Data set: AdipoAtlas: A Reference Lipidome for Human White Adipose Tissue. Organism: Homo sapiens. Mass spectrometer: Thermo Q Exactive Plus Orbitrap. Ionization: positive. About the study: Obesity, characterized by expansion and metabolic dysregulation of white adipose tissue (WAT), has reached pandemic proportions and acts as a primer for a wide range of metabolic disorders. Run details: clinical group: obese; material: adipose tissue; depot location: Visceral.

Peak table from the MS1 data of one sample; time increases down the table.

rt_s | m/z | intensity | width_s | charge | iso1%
521 | 482.324 | 6.6e5 | 12 | - | -
521 | 506.457 | 2.9e6 | 10 | 1 | 33
521 | 104.107 | 2.9e6 | 12 | - | -
522 | 226.951 | 1.1e6 | 4 | - | -
522 | 125.986 | 1.0e6 | 3 | 1 | 5
522 | 214.085 | 9.2e5 | 14 | - | -
523 | 759.487 | 6.8e5 | 9 | 1 | 25
524 | 102.092 | 2.5e6 | 3 | - | -
525 | 758.483 | 1.3e6 | 9 | - | -
526 | 114.092 | 1.3e6 | 11 | - | -
526 | 141.000 | 3.8e6 | 41 | - | -
526 | 386.326 | 3.1e6 | 10 | 1 | 24
526 | 102.092 | 2.5e6 | 3 | - | -
526 | 363.253 | 8.1e5 | 21 | - | -
526 | 159.030 | 7.0e5 | 3 | - | -
527 | 214.085 | 9.9e5 | 6 | - | -
527 | 214.084 | 9.8e5 | 11 | - | -
528 | 408.308 | 5.6e6 | 9 | 1 | 24
528 | 226.180 | 2.0e6 | 8 | 1 | 12
528 | 149.023 | 1.6e6 | 9 | - | -
528 | 424.282 | 1.5e6 | 10 | - | -
528 | 270.243 | 1.4e6 | 8 | 1 | 25
529 | 164.013 | 7.2e5 | 129 | - | -
530 | 100.076 | 6.3e6 | 20 | - | -
530 | 374.326 | 2.0e6 | 8 | - | -
531 | 357.300 | 2.5e6 | 10 | 1 | 20
532 | 395.256 | 1.8e6 | 12 | 1 | 23
532 | 214.095 | 8.2e5 | 9 | - | -
534 | 214.084 | 8.7e5 | 8 | - | -
535 | 118.065 | 2.2e6 | 25 | - | -
537 | 149.023 | 1.5e6 | 7 | - | -
537 | 214.095 | 8.8e5 | 10 | - | -
538 | 220.935 | 9.0e5 | 30 | - | -
539 | 214.084 | 1.1e6 | 7 | - | -
539 | 538.432 | 6.7e5 | 9 | 1 | 31
541 | 540.426 | 1.2e6 | 10 | 1 | 32
542 | 226.951 | 1.8e6 | 30 | - | -
542 | 214.085 | 1.0e6 | 12 | - | -
543 | 102.092 | 2.8e6 | 3 | - | -
543 | 149.023 | 1.5e6 | 11 | - | -
543 | 125.986 | 1.2e6 | 30 | - | -
544 | 519.460 | 2.9e6 | 9 | 1 | 17
545 | 214.095 | 8.3e5 | 6 | - | -
545 | 105.954 | 7.5e5 | 25 | - | -
546 | 103.956 | 1.5e6 | 18 | - | -
546 | 494.405 | 1.1e6 | 8 | 1 | 29
546 | 102.092 | 3.1e6 | 9 | - | -
548 | 141.000 | 3.5e6 | 8 | - | -
549 | 100.076 | 5.8e6 | 7 | - | -
549 | 256.227 | 1.3e6 | 9 | 1 | 16
551 | 341.269 | 5.4e6 | 9 | 1 | 22
551 | 363.250 | 4.3e6 | 8 | 1 | 21
551 | 141.000 | 3.6e6 | 2 | - | -
551 | 118.065 | 2.4e6 | 14 | - | -
551 | 229.144 | 1.3e6 | 9 | - | -
551 | 117.019 | 1.6e6 | 9 | 1 | 4
551 | 379.224 | 8.7e5 | 8 | - | -
552 | 450.379 | 1.2e6 | 8 | 1 | 28
554 | 118.065 | 2.1e6 | 3 | - | -
554 | 214.085 | 1.0e6 | 19 | - | -
555 | 214.095 | 9.8e5 | 7 | - | -
555 | 149.023 | 1.5e6 | 10 | - | -
555 | 177.055 | 1.4e6 | 268 | - | -
555 | 468.441 | 1.3e6 | 9 | 1 | 44
555 | 382.380 | 8.4e5 | 2 | - | -
556 | 226.180 | 1.9e6 | 3 | - | -
557 | 118.065 | 2.2e6 | 4 | - | -
558 | 420.324 | 4.1e6 | 12 | 1 | 27
558 | 785.710 | 4.1e6 | 7 | 1 | 53
558 | 102.092 | 2.7e6 | 8 | - | -
558 | 334.310 | 2.6e6 | 10 | 1 | 25
558 | 364.357 | 1.6e6 | 9 | 1 | 24
558 | 763.728 | 1.3e6 | 7 | 1 | 48
558 | 116.107 | 8.3e5 | 8 | - | -
558 | 357.300 | 6.7e5 | 9 | 1 | 31
559 | 165.091 | 3.4e6 | 2 | - | -
559 | 266.284 | 2.0e6 | 8 | 1 | 22
559 | 374.326 | 1.2e6 | 9 | 1 | 27
559 | 428.337 | 7.4e5 | 9 | - | -
560 | 382.381 | 1.4e6 | 6 | 1 | 10
560 | 213.185 | 1.1e6 | 9 | 1 | 19
560 | 270.243 | 3.8e6 | 9 | 1 | 19
560 | 221.175 | 1.5e6 | 10 | - | -
560 | 382.356 | 1.2e6 | 7 | - | -
560 | 266.173 | 9.5e5 | 10 | 1 | 17
560 | 383.366 | 8.2e5 | 12 | - | -
561 | 424.282 | 4.2e6 | 11 | - | -
561 | 789.669 | 2.7e6 | 8 | 1 | 55
561 | 211.169 | 2.2e6 | 9 | 1 | 15
561 | 193.159 | 1.7e6 | 10 | 1 | 15
561 | 175.148 | 9.4e5 | 3 | 1 | 17
561 | 208.170 | 7.2e5 | 9 | 1 | 24
562 | 226.180 | 4.9e6 | 9 | 1 | 15
562 | 114.092 | 1.3e6 | 10 | - | -
562 | 227.212 | 1.0e6 | 9 | 1 | 21
563 | 250.178 | 2.3e6 | 9 | - | -
563 | 125.986 | 1.2e6 | 11 | - | -
563 | 425.285 | 1.0e6 | 11 | - | -
563 | 175.148 | 9.9e5 | 4 | - | -
563 | 109.102 | 7.2e5 | 11 | - | -
563 | 214.085 | 9.1e5 | 16 | - | -
564 | 446.376 | 1.0e6 | 10 | 1 | 34
565 | 118.065 | 2.4e6 | 5 | - | -
565 | 468.357 | 2.1e6 | 10 | - | -
565 | 464.410 | 9.7e5 | 8 | 1 | 38
566 | 226.951 | 1.7e6 | 14 | - | -
566 | 141.000 | 3.8e6 | 11 | - | -
566 | 103.956 | 1.7e6 | 19 | - | -
566 | 166.094 | 1.5e6 | 9 | - | -
566 | 214.084 | 1.2e6 | 9 | - | -
568 | 469.366 | 2.8e6 | 9 | 1 | 32
568 | 485.339 | 1.7e6 | 9 | - | -
568 | 367.282 | 6.9e5 | 9 | - | -
569 | 118.065 | 2.2e6 | 9 | - | -
569 | 466.329 | 7.6e5 | 11 | - | -
569 | 102.092 | 3.5e6 | 12 | - | -
569 | 114.092 | 1.3e6 | 8 | - | -
569 | 459.344 | 8.8e5 | 12 | 1 | 29
570 | 223.096 | 8.1e5 | 19 | - | -
570 | 149.023 | 1.6e6 | 10 | - | -
572 | 634.430 | 7.8e5 | 15 | - | -
573 | 223.133 | 1.6e6 | 9 | 1 | 15
573 | 226.951 | 1.9e6 | 10 | - | -
573 | 220.935 | 9.1e5 | 23 | - | -
574 | 270.279 | 1.3e6 | 10 | - | -
574 | 125.986 | 1.2e6 | 36 | - | -
575 | 214.085 | 1.0e6 | 5 | - | -
575 | 214.085 | 9.1e5 | 13 | - | -
576 | 634.765 | 7.8e5 | 14 | 3 | 65
576 | 435.347 | 6.9e5 | 11 | - | -
577 | 100.076 | 5.9e6 | 7 | - | -
577 | 149.023 | 1.5e6 | 14 | - | -
577 | 379.318 | 1.3e6 | 8 | - | -
577 | 114.092 | 1.2e6 | 8 | - | -
577 | 164.013 | 7.8e5 | 43 | - | -
577 | 619.755 | 9.2e5 | 13 | 3 | 93
580 | 226.951 | 1.9e6 | 6 | 1 | 4
580 | 288.922 | 1.4e6 | 74 | 1 | 6
581 | 141.000 | 3.9e6 | 13 | - | -
581 | 103.956 | 1.4e6 | 6 | - | -
581 | 214.095 | 1.1e6 | 30 | - | -
581 | 159.030 | 7.8e5 | 7 | - | -
582 | 214.084 | 8.6e5 | 6 | - | -
584 | 605.079 | 1.1e6 | 15 | 3 | 89
586 | 590.404 | 1.1e6 | 15 | 1 | 23
588 | 102.092 | 3.7e6 | 5 | - | -
588 | 328.321 | 2.4e6 | 9 | 1 | 21
588 | 590.738 | 1.1e6 | 12 | - | -
588 | 350.303 | 8.7e5 | 9 | 1 | 22
588 | 503.371 | 8.7e5 | 15 | 1 | 35
588 | 453.295 | 8.5e5 | 10 | - | -
589 | 431.313 | 1.9e6 | 9 | 1 | 28
590 | 114.092 | 1.3e6 | 8 | - | -
590 | 575.729 | 9.3e5 | 13 | - | -
590 | 401.341 | 5.4e6 | 9 | 1 | 31
590 | 226.951 | 1.3e6 | 3 | - | -
592 | 576.063 | 8.3e5 | 12 | - | -
592 | 159.011 | 1.1e6 | 230 | - | -
592 | 214.084 | 9.3e5 | 14 | - | -
594 | 214.095 | 1.2e6 | 7 | - | -
595 | 833.064 | 7.2e5 | 15 | 2 | 53
596 | 102.092 | 2.9e6 | 9 | - | -
596 | 226.951 | 1.7e6 | 15 | - | -
596 | 114.092 | 1.3e6 | 7 | 1 | 10
596 | 149.023 | 1.5e6 | 9 | - | -
597 | 214.084 | 1.2e6 | 20 | - | -
597 | 832.562 | 7.5e5 | 18 | - | -
598 | 339.287 | 1.9e6 | 9 | 1 | 21
599 | 223.096 | 7.7e5 | 36 | - | -
599 | 105.954 | 7.2e5 | 37 | - | -
600 | 164.921 | 8.0e5 | 22 | - | -
601 | 102.092 | 2.7e6 | 7 | - | -
601 | 149.023 | 1.6e6 | 4 | - | -
601 | 365.303 | 1.1e6 | 9 | - | -
601 | 810.549 | 1.0e6 | 15 | 2 | 100
601 | 431.169 | 7.3e5 | 8 | 1 | 20
602 | 114.092 | 1.3e6 | 4 | - | -
603 | 436.317 | 1.2e6 | 9 | - | -
606 | 125.986 | 1.4e6 | 6 | - | -
606 | 788.536 | 1.2e6 | 15 | 2 | 82
606 | 149.023 | 2.1e6 | 5 | - | -
607 | 910.787 | 2.2e6 | 8 | 1 | 31
607 | 118.065 | 2.4e6 | 42 | - | -
607 | 102.092 | 1.9e6 | 3 | - | -
607 | 114.092 | 1.3e6 | 10 | - | -
608 | 141.000 | 3.7e6 | 4 | - | -
608 | 909.783 | 3.7e6 | 8 | - | -
609 | 482.361 | 5.8e6 | 11 | 1 | 29
609 | 426.394 | 8.7e5 | 8 | 1 | 33
609 | 159.030 | 7.7e5 | 29 | - | -
609 | 141.000 | 3.7e6 | 11 | - | -
609 | 214.095 | 1.2e6 | 31 | 1 | 9
610 | 193.086 | 2.3e6 | 4 | - | -
610 | 524.345 | 9.4e5 | 9 | 1 | 33
610 | 534.374 | 4.3e6 | 11 | 1 | 33
610 | 492.383 | 2.2e6 | 9 | 1 | 35
610 | 125.986 | 1.6e6 | 11 | - | -
610 | 766.523 | 1.3e6 | 14 | 1 | 41
611 | 149.023 | 3.3e6 | 5 | - | -
611 | 102.092 | 3.9e6 | 5 | - | -
